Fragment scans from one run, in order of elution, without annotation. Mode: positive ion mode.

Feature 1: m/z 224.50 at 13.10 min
55.0552 (26), 81.0713 (25), 87.0437 (38), 95.0844 (29), 127.0394 (32), 129.0690 (22), 133.1016 (29), 145.1009 (27), 149.0243 (100), 163.0781 (30), 165.0581 (29), 175.1512 (31), 193.1608 (25), 205.1573 (99), 211.1689 (24), 217.1059 (23), 217.1711 (23), 220.1851 (33)

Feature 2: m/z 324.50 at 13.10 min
85.0291 (25), 112.8964 (6), 133.0820 (5), 144.1034 (5), 243.1122 (5), 252.1142 (5), 255.1186 (5), 257.1754 (12), 296.1406 (9), 304.1438 (6), 314.1522 (12), 315.1364 (58), 316.1462 (10), 316.2502 (100), 317.1305 (5), 317.2534 (22), 318.2706 (13), 320.2962 (18)

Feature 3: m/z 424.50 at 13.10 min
112.8974 (9), 158.0868 (7), 185.1223 (12), 203.1832 (7), 229.1560 (7), 255.1153 (7), 295.1086 (11), 321.2583 (12), 339.2710 (13), 399.3404 (7), 409.1906 (7), 409.2768 (7), 411.1289 (7), 412.2910 (11), 414.3015 (100), 415.3057 (45), 416.3130 (7), 417.2206 (8)

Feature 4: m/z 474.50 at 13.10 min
221.0831 (6), 339.2690 (9), 341.0193 (18), 343.0138 (6), 369.1219 (6), 412.2947 (5), 429.0898 (15), 430.0903 (7), 431.1012 (6), 445.1213 (17), 446.1231 (7), 447.1217 (7), 456.1830 (5), 462.1503 (6), 464.2852 (100), 465.2872 (27), 466.2960 (15), 470.2650 (9)

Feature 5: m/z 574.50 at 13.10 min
285.1236 (32), 287.1418 (25), 299.1399 (48), 359.1275 (22), 470.2728 (48), 471.2803 (21), 491.2207 (22), 550.2940 (53), 551.2974 (57), 552.2903 (32), 553.2550 (21), 559.2703 (21), 560.2371 (54), 563.2863 (22), 564.3522 (21), 565.2418 (33), 568.2518 (100), 569.2572 (74)

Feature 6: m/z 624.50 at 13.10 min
174.8875 (14), 221.0850 (21), 281.0515 (15), 299.1413 (17), 345.1459 (38), 346.1533 (14), 355.0689 (69), 356.0709 (23), 357.0705 (18), 397.0824 (22), 603.1750 (20), 606.1957 (22), 608.1783 (14), 609.2060 (14), 610.1890 (100), 611.1943 (57), 612.1868 (42), 613.1926 (22)

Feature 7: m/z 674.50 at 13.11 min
299.1410 (66), 300.1469 (21), 333.1202 (10), 429.1677 (100), 430.1704 (29), 529.2094 (13), 629.2265 (17), 631.2460 (39), 632.2425 (14), 649.2469 (24), 650.2571 (12), 653.3843 (13), 657.2308 (12), 663.2665 (41), 664.2617 (17), 665.2471 (23), 669.2003 (41), 671.2110 (10)

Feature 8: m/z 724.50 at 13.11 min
499.1108 (9), 515.1092 (5), 576.2205 (4), 649.1951 (4), 669.1915 (21), 670.1915 (12), 701.2206 (37), 702.2252 (17), 703.2095 (38), 704.2051 (14), 705.2156 (6), 706.2010 (4), 719.2347 (100), 720.2362 (42), 721.2206 (32), 722.2248 (11)

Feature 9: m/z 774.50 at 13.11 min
86.0980 (58), 120.0813 (100), 129.1038 (91), 159.0918 (86), 707.1567 (41), 753.4418 (45), 754.5344 (50), 759.2252 (46), 760.2272 (56), 760.3694 (42), 761.1959 (44), 761.3871 (58), 762.8969 (60), 763.4000 (52), 763.5203 (39), 764.4077 (40), 767.7410 (44), 772.4130 (52)

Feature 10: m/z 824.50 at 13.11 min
70.0657 (44), 86.0967 (77), 120.0825 (100), 129.1031 (78), 159.0920 (99), 217.0834 (44), 762.8972 (46), 763.4019 (68), 783.4407 (42), 784.4135 (44), 804.3863 (41), 805.5256 (61), 807.0661 (48), 807.4324 (42), 808.4550 (40), 809.4390 (45), 814.4699 (44), 820.2947 (38)

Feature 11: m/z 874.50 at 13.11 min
86.0969 (38), 120.0817 (66), 129.1036 (47), 159.0931 (52), 763.4007 (46), 763.9076 (38), 825.4268 (45), 851.7625 (66), 852.4696 (71), 852.8043 (39), 852.9771 (60), 853.1336 (100), 854.2600 (39), 854.4520 (75), 855.4567 (52), 858.4808 (39), 859.1382 (37), 866.7248 (42)

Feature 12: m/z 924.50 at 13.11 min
120.0813 (53), 366.1439 (68), 657.2312 (49), 906.6331 (46), 906.7684 (73), 906.8926 (41), 907.3484 (45), 907.4555 (45), 907.8915 (58), 907.9965 (52), 908.0769 (44), 908.1647 (80), 909.3540 (100), 910.7051 (42), 910.8472 (49), 911.9677 (43), 913.4809 (47), 924.5045 (41)

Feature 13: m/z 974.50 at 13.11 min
138.0553 (40), 204.0874 (51), 366.1398 (86), 657.2379 (57), 968.1738 (41), 969.0599 (71), 969.1950 (72), 969.3503 (44), 969.4772 (44), 969.8593 (39), 970.4896 (70), 970.6121 (100), 970.7575 (90), 971.3422 (56), 971.7256 (45), 971.9885 (100), 972.1353 (56), 972.9846 (50)

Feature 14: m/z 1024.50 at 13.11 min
366.1434 (72), 657.2345 (57), 1003.6942 (100), 1003.8369 (75), 1005.1436 (78), 1005.2720 (83), 1005.3844 (48), 1005.7761 (39), 1006.6720 (66), 1006.7994 (53), 1007.5331 (52), 1007.8381 (38), 1008.0441 (51), 1008.2689 (38), 1008.9213 (47), 1009.6254 (73), 1009.8411 (44), 1013.8719 (37)

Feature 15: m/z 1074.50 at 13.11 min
138.0538 (43), 204.0863 (57), 366.1423 (100), 657.2349 (92), 863.9956 (40), 1051.6158 (41), 1051.7023 (38), 1053.5962 (39), 1055.5222 (46), 1058.5380 (51), 1060.4331 (45), 1060.6740 (44), 1060.8347 (44), 1062.5178 (44), 1062.6775 (38), 1065.5029 (51), 1066.7338 (42), 1070.5757 (38)

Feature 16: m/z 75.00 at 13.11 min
51.0251 (5), 53.0009 (17), 54.0042 (9), 55.0541 (9), 58.8682 (5), 59.0483 (100), 60.0790 (9), 61.0282 (10), 69.0417 (13), 70.0635 (9), 72.0769 (6), 73.0625 (5)

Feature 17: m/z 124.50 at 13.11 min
55.0543 (17), 58.0656 (72), 59.0489 (47), 59.0717 (35), 65.0383 (53), 67.0502 (17), 72.0797 (24), 73.0643 (32), 77.0384 (30), 80.0500 (15), 84.9593 (15), 91.0551 (24), 93.0574 (24), 106.0677 (15), 109.0121 (25), 118.0867 (100), 119.0877 (14), 121.0305 (25)

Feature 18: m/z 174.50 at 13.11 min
59.0489 (27), 73.0629 (39), 77.0373 (24), 84.9578 (36), 93.0670 (38), 105.0325 (24), 105.0696 (29), 127.0383 (42), 135.0419 (68), 135.1015 (45), 149.0229 (100), 152.1437 (24), 153.1248 (36), 155.0998 (37), 157.0843 (30), 163.0361 (42), 163.1201 (26), 169.1242 (36)

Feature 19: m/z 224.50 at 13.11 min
81.0691 (26), 87.0422 (44), 93.0686 (18), 95.0846 (28), 109.1003 (22), 127.0366 (23), 129.0683 (20), 145.0985 (24), 149.0222 (73), 159.0629 (23), 163.0714 (35), 175.1472 (43), 177.0545 (16), 193.1585 (28), 205.1574 (100), 217.1064 (26), 219.1737 (17), 220.1798 (35)

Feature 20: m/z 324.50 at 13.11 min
85.0271 (23), 112.8964 (5), 174.0914 (5), 175.0911 (5), 216.0987 (5), 243.1108 (5), 255.1190 (6), 257.1719 (11), 260.1437 (6), 314.1580 (13), 315.1336 (100), 316.1391 (22), 316.2481 (80), 317.1352 (7), 317.2475 (21), 318.2675 (12), 320.2944 (10), 321.2919 (5)

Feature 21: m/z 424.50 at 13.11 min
112.8938 (10), 149.0221 (7), 201.1619 (5), 221.0866 (5), 253.1785 (5), 296.0950 (5), 297.0982 (6), 321.2574 (11), 339.2724 (13), 341.0169 (7), 395.3040 (7), 412.2826 (8), 413.2850 (8), 414.3014 (100), 415.2379 (7), 415.2999 (35), 417.2268 (6), 421.3839 (5)

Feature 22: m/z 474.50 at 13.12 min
339.2687 (9), 341.0160 (22), 342.0211 (9), 369.1267 (8), 429.0855 (14), 430.0965 (7), 445.1208 (27), 446.1248 (7), 447.1183 (7), 454.2874 (9), 455.2899 (7), 459.1757 (7), 464.2813 (100), 465.2867 (37), 466.2784 (6), 468.2731 (6), 470.2679 (12), 472.2968 (7)

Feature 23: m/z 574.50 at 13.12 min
285.1254 (63), 287.1386 (31), 299.1413 (73), 454.3030 (26), 470.2689 (100), 471.2669 (41), 550.3024 (90), 551.2960 (70), 552.2908 (32), 555.2557 (25), 559.2779 (24), 560.2418 (64), 560.2854 (24), 562.2330 (25), 565.2233 (47), 566.2415 (40), 568.2402 (85), 569.2570 (69)

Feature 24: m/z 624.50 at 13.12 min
221.0867 (19), 299.1372 (26), 345.1446 (44), 355.0720 (52), 356.0697 (18), 397.0796 (15), 604.2050 (13), 606.1890 (24), 607.1924 (14), 608.1998 (14), 609.1986 (17), 610.1826 (100), 611.1879 (44), 612.1873 (45), 613.1824 (14), 615.2915 (19), 615.4324 (17), 621.2626 (14)

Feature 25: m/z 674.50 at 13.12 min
299.1388 (67), 300.1414 (18), 429.1668 (100), 430.1704 (27), 496.1779 (12), 529.2142 (13), 530.2134 (11), 631.2430 (38), 632.2426 (16), 647.2333 (13), 649.2485 (33), 650.2546 (13), 653.3859 (17), 657.2370 (19), 663.2710 (32), 665.2442 (23), 669.2025 (42), 671.2129 (12)

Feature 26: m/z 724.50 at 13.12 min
499.1112 (9), 515.1043 (6), 576.2159 (4), 669.1907 (26), 670.1990 (8), 671.1912 (6), 701.2219 (40), 702.2276 (19), 703.2075 (40), 704.2069 (14), 705.2139 (8), 718.2662 (4), 719.2313 (100), 720.2305 (43), 721.2247 (34), 722.2193 (9)

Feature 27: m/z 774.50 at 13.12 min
86.0957 (57), 120.0810 (80), 129.1015 (68), 159.0900 (90), 683.8554 (34), 692.3806 (54), 719.3901 (39), 755.5402 (47), 756.3992 (39), 758.2186 (64), 758.3969 (33), 759.2103 (71), 759.4478 (36), 762.8936 (100), 763.2990 (42), 764.4127 (42), 765.4017 (37), 768.2934 (49)

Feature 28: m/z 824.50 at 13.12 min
86.0969 (50), 120.0814 (81), 129.1023 (66), 159.0917 (100), 439.2591 (47), 655.3707 (44), 762.9070 (55), 763.4124 (48), 800.6942 (40), 804.3560 (62), 805.2695 (40), 805.4310 (41), 805.6000 (40), 806.3948 (43), 807.6713 (48), 811.3716 (41), 817.4434 (40), 820.4514 (56)

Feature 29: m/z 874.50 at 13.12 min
86.0970 (66), 120.0818 (100), 129.1037 (72), 159.0926 (76), 763.4034 (47), 851.2507 (45), 852.4432 (51), 852.9541 (53), 853.1198 (68), 854.2336 (66), 854.4136 (59), 854.5358 (62), 855.4821 (92), 858.0329 (63), 859.4553 (54), 864.4712 (47), 864.9910 (45), 865.9279 (44)

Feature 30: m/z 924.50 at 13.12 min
120.0807 (40), 159.0914 (29), 204.0863 (44), 274.0939 (32), 366.1421 (48), 657.2421 (30), 902.4637 (34), 906.2475 (36), 906.7248 (95), 907.9781 (100), 908.2079 (63), 908.5647 (35), 909.2070 (29), 910.9089 (32), 911.7534 (31), 911.9258 (47), 915.4492 (30), 920.4420 (35)

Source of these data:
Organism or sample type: Homo sapiens
Instrument: TripleTOF 5600+
Study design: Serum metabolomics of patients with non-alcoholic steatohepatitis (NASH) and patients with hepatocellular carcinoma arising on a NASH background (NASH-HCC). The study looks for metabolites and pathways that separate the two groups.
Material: serum
Clinical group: NASH with hepatocellular carcinoma
Method: SWATH positive mode
Title: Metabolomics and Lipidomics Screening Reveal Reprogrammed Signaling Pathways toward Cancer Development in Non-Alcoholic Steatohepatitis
